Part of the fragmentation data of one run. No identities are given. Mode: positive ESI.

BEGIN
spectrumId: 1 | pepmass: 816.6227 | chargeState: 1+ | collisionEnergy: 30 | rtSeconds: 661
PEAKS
109.1780(9),
184.0732(100),
235.7946(9),
280.4444(10),
648.5208(10)
END

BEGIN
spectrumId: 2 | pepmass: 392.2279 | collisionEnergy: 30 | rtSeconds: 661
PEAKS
71.0854(16),
77.8800(8),
149.0231(100),
150.0261(39)
END

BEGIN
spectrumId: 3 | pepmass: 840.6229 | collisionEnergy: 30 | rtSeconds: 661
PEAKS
149.1399(18),
154.0270(18),
184.0737(100),
394.8468(17),
519.3649(17),
524.3115(20),
567.5386(19)
END

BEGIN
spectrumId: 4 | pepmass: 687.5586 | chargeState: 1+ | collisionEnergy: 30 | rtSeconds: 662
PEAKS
102.1276(100),
270.3237(9),
475.4813(8),
538.9415(9)
END

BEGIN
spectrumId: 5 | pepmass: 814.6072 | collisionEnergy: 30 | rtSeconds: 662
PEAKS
184.0735(88),
587.5063(100)
END

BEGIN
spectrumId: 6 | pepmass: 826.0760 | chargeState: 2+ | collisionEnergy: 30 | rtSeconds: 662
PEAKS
184.0732(100),
185.0772(15),
186.0779(10),
187.0808(4),
188.6023(4),
579.7191(4),
624.0235(4),
647.4995(16),
659.5048(11),
660.5107(6),
684.6383(3),
783.4897(4),
830.5601(6),
834.1791(3),
843.5583(4),
1201.5623(4)
END

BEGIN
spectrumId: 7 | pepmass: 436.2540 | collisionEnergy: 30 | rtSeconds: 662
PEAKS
64.0916(56),
81.9196(56),
137.1374(60),
149.0226(100)
END

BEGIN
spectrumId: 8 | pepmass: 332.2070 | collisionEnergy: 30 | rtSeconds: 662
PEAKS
53.6903(100),
71.6663(93),
110.3401(96),
116.1655(89),
202.9963(94)
END

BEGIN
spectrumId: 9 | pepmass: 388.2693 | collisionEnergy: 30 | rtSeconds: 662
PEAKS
80.0787(72),
88.1122(100),
129.0893(67),
287.3490(71)
END

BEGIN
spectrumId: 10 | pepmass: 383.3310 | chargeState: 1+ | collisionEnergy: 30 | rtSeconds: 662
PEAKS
96.8577(25),
99.7023(26),
105.2812(23),
111.5496(23),
157.5790(30),
183.4340(27),
383.3314(100)
END

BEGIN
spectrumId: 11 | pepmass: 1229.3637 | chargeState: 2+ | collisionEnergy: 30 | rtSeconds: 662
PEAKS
184.0731(100),
364.3195(14),
524.3066(17),
647.5052(22),
659.4879(15),
857.8289(15),
917.7086(16),
1338.6604(15),
1440.6965(19),
2356.3088(19)
END

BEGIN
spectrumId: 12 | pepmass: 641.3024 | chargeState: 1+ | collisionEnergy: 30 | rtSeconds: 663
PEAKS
73.1964(80),
131.0763(85),
143.7167(100),
428.6457(88),
519.4786(90),
535.9634(89)
END

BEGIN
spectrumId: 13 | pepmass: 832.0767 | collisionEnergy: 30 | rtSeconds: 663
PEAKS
125.0010(4),
146.9817(53),
184.0731(100),
185.0770(4),
489.2372(4),
518.3563(4),
519.3658(3),
524.3136(12),
626.5236(7),
647.5007(9),
648.5050(60),
649.5045(13),
659.5018(17),
660.5052(7),
772.4966(18),
773.4977(5),
783.4917(8)
END

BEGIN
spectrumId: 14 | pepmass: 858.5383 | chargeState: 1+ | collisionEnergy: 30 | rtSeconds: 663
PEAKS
162.9560(100),
184.0742(30),
330.9031(29),
347.1477(30),
491.8746(27),
633.7691(25),
799.4686(99),
858.5504(36)
END

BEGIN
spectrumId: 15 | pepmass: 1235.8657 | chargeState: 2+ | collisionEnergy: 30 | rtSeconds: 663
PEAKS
183.7187(5),
184.0732(100),
524.3097(6),
640.8249(6),
641.8366(6),
647.5009(10),
659.5023(20),
783.4969(9),
784.5062(6),
820.5831(7),
830.5563(8),
842.5651(18),
843.5662(6)
END

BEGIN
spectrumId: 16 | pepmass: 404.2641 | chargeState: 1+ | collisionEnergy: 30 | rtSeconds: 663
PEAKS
156.7750(98),
177.0924(98),
252.6417(96),
258.3365(87),
313.2909(100)
END

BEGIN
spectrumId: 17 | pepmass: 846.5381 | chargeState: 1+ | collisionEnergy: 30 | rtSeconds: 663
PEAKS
127.1622(30),
146.9819(30),
184.0739(100),
260.2514(27),
738.7672(29)
END

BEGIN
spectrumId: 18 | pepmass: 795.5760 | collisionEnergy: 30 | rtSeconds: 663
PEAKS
184.0732(100)
END

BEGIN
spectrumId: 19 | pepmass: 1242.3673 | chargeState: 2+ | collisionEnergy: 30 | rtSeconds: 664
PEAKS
184.0732(100),
185.0760(4),
260.5999(3),
518.3629(10),
524.3090(19),
659.4984(28),
660.5049(13),
783.4927(13),
784.4943(14),
802.6472(4),
820.5814(7),
821.5894(5),
842.5660(18),
843.5678(16)
END

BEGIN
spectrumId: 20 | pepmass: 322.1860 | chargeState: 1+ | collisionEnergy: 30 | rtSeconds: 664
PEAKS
50.2229(100),
51.3384(97),
55.5864(92),
63.0791(92),
67.4401(96),
76.2083(97),
107.7269(92)
END

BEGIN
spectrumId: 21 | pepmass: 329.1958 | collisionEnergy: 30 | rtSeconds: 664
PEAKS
52.2860(85),
60.1044(87),
89.1693(100),
157.1109(97)
END

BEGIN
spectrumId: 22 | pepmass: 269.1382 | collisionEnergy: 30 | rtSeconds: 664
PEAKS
50.8359(90),
57.3612(85),
71.1549(79),
77.8526(87),
78.0707(100)
END

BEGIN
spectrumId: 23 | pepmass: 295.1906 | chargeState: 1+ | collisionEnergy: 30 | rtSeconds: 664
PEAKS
59.4432(84),
63.3823(84),
127.3862(79),
160.1990(100),
160.2159(92)
END

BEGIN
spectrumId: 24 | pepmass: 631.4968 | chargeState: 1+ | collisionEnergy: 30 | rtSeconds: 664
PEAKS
67.9976(25),
474.3118(77),
530.3782(100),
586.4429(81)
END

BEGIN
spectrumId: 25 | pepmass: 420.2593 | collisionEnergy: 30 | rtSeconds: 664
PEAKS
70.3174(81),
73.6472(80),
100.2053(78),
144.9805(85),
188.1400(100)
END

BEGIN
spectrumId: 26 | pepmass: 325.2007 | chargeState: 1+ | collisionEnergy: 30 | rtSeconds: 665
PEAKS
51.9978(100),
66.7173(90),
72.3408(88),
116.4932(84),
131.5936(84),
140.6866(78)
END

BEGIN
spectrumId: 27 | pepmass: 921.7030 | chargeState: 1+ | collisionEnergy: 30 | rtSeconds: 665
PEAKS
184.0736(100),
309.8696(27),
731.5544(31),
738.1832(32),
891.7044(36)
END

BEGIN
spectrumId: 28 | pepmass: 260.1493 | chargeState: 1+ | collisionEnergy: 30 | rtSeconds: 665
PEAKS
55.9767(100),
127.8602(92)
END

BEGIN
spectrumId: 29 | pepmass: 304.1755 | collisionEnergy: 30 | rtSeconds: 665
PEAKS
58.6676(100),
77.1935(99)
END

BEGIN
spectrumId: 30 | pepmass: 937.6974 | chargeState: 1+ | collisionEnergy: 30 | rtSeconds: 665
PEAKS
184.0526(6),
184.0732(100),
300.0150(7),
301.0133(10),
518.3618(5),
524.3138(10),
618.6375(3),
820.5907(9)
END

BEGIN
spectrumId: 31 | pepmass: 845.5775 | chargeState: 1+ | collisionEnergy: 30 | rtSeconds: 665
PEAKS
98.1095(20),
146.9821(84),
198.7926(18),
660.5023(36),
661.5073(79),
662.5127(100),
786.5073(45),
845.5865(35)
END

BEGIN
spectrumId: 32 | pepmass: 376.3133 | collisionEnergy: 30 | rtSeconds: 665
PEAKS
57.2948(83),
57.5666(84),
71.1123(85),
108.0741(79),
304.3965(100)
END

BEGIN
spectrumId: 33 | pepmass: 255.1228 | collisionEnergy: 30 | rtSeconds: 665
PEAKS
87.9325(87),
123.0805(100),
131.1198(79),
179.2205(91)
END

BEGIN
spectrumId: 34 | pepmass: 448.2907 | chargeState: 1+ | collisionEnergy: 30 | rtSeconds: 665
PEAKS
50.9655(99),
95.1936(90),
101.8424(97),
103.4539(85),
397.4557(100)
END

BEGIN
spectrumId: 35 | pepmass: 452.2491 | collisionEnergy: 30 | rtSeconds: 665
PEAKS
58.0498(77),
123.1185(100),
131.1559(79),
319.7715(83),
410.3289(90)
END

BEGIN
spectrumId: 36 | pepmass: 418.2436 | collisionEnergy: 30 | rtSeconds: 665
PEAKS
52.5644(87),
54.7650(100),
61.4450(79),
66.3935(79),
115.3181(77),
134.8598(81)
END

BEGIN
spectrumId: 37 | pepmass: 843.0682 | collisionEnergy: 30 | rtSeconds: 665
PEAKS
146.9817(68),
353.3051(7),
487.2218(5),
637.5190(10),
638.5256(5),
659.5009(100),
660.5046(45),
783.4932(29),
784.4958(15)
END

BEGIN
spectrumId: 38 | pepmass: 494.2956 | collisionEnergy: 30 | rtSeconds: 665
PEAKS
62.0678(86),
83.3825(95),
116.6373(86),
122.5796(93),
129.5608(82),
146.6488(90),
168.2751(94),
194.7708(97),
300.5617(97),
340.2465(98),
473.6174(100)
END

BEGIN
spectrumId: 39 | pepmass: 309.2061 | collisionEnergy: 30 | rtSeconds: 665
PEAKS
66.7743(100),
105.2205(81),
120.2863(85),
123.7202(81)
END

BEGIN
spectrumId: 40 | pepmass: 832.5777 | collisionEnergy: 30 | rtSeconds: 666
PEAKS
116.0262(3),
125.0001(5),
146.9814(23),
159.1589(3),
184.0731(100),
185.0767(8),
518.3601(6),
524.3115(8),
525.3176(5),
649.5098(8),
659.5014(15),
660.5018(13),
783.4916(6),
784.4984(6)
END

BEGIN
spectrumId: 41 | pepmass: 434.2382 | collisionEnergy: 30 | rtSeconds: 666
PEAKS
57.4829(85),
59.3817(84),
59.5275(82),
73.7611(87),
113.4518(100),
155.0216(87),
330.0319(89)
END

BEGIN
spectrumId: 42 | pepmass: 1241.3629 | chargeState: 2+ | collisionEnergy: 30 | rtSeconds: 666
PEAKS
184.0734(100),
185.0780(11),
293.7759(6),
401.1335(6),
475.8180(6),
518.3617(7),
524.3132(16),
525.3151(7),
659.5027(23),
660.5046(17),
664.2054(6),
783.4859(14),
784.4894(11),
820.5850(10),
821.5784(9),
842.5660(11),
843.5701(16),
844.5600(7)
END

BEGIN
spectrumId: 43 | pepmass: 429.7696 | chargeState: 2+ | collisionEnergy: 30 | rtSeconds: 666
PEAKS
128.8295(33),
159.6081(29),
251.4599(33),
316.4933(31),
341.1794(100),
518.3528(37),
582.3374(30),
674.7461(36)
END

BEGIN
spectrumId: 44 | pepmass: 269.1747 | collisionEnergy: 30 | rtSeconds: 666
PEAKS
85.8074(100),
109.1009(92)
END

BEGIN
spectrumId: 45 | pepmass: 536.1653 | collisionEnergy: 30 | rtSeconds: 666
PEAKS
77.0271(28),
149.0443(42),
281.0507(81),
288.7391(31),
299.0623(100)
END

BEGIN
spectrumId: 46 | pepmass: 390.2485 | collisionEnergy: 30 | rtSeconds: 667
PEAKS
60.2491(20),
71.0855(24),
87.3392(21),
92.5453(21),
114.5108(22),
131.1451(20),
146.2928(20),
149.0233(100),
183.7404(23)
END

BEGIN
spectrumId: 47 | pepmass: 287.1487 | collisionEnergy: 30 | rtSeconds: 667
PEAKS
134.5148(97),
149.7905(98),
173.1016(100),
215.4158(95)
END

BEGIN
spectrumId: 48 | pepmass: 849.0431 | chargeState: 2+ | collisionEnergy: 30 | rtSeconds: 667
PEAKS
184.0741(33),
518.3636(82),
524.3160(100),
798.3507(15),
925.2597(18)
END

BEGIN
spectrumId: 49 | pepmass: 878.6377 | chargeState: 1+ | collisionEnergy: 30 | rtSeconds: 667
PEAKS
184.0733(100),
820.5845(6)
END

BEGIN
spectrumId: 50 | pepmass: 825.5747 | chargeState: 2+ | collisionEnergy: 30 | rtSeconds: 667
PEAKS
184.0731(100),
185.0768(37),
186.0777(35),
187.0815(12),
193.0794(5),
193.8977(4),
215.4913(4),
314.1354(5),
456.3280(5),
738.3325(5),
781.9569(5)
END

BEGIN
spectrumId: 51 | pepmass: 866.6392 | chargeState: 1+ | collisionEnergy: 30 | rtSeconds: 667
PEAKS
98.0797(7),
112.1177(7),
184.0733(100),
331.9029(8),
512.1970(9)
END

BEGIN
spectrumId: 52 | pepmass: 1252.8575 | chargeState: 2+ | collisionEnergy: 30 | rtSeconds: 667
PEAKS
184.0742(13),
291.9044(8),
353.3055(8),
524.3161(10),
635.4855(9),
637.5202(9),
659.5040(100),
660.5096(39),
783.4940(64),
784.5020(31),
829.6288(9),
842.5696(90),
843.5695(38)
END

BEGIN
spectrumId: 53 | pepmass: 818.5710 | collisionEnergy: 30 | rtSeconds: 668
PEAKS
86.0965(20),
146.9816(93),
184.0726(41),
489.2395(5),
529.6699(4),
613.5212(24),
635.5012(100),
636.5032(8),
759.4913(32),
818.5643(24)
END

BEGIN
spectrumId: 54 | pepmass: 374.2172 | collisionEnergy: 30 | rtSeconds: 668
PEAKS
54.8801(89),
87.7689(100),
156.9838(80),
250.5435(89),
274.9481(91),
355.8630(98)
END

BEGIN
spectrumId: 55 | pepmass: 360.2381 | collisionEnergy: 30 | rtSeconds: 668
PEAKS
50.3483(97),
100.0429(93),
102.3125(100),
133.8187(92)
END

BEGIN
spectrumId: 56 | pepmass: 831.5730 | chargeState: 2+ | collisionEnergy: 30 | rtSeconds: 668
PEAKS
184.0731(100),
185.0775(8),
194.6495(5),
225.5709(7),
427.7634(5),
518.3528(8),
524.3172(10),
525.3188(8),
598.8865(6),
649.5114(9),
659.4994(8),
660.5060(13),
661.5077(8),
773.5011(9),
784.4973(9),
1059.7487(6)
END

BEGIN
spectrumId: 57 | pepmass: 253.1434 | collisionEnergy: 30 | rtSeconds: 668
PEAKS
66.1959(95),
73.1216(95),
85.7592(87),
99.5379(87),
151.7931(97),
167.3609(100)
END

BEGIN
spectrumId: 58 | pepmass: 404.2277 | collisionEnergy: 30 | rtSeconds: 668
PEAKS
77.8590(84),
79.4013(100),
82.0362(90),
88.1114(94),
159.7219(86),
240.7068(91)
END

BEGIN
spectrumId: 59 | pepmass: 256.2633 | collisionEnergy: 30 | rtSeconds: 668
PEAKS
68.1385(22),
110.8445(19),
165.4089(21),
200.8950(20),
256.2636(100)
END

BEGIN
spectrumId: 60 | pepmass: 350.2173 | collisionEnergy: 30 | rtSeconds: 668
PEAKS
61.8527(81),
97.4383(89),
97.7632(86),
105.9210(81),
124.7859(100),
142.0481(90)
END

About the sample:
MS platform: Thermo Orbitrap ID-X Tribrid
Run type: pooled QC
Method: positive mode lipidomics, C18
This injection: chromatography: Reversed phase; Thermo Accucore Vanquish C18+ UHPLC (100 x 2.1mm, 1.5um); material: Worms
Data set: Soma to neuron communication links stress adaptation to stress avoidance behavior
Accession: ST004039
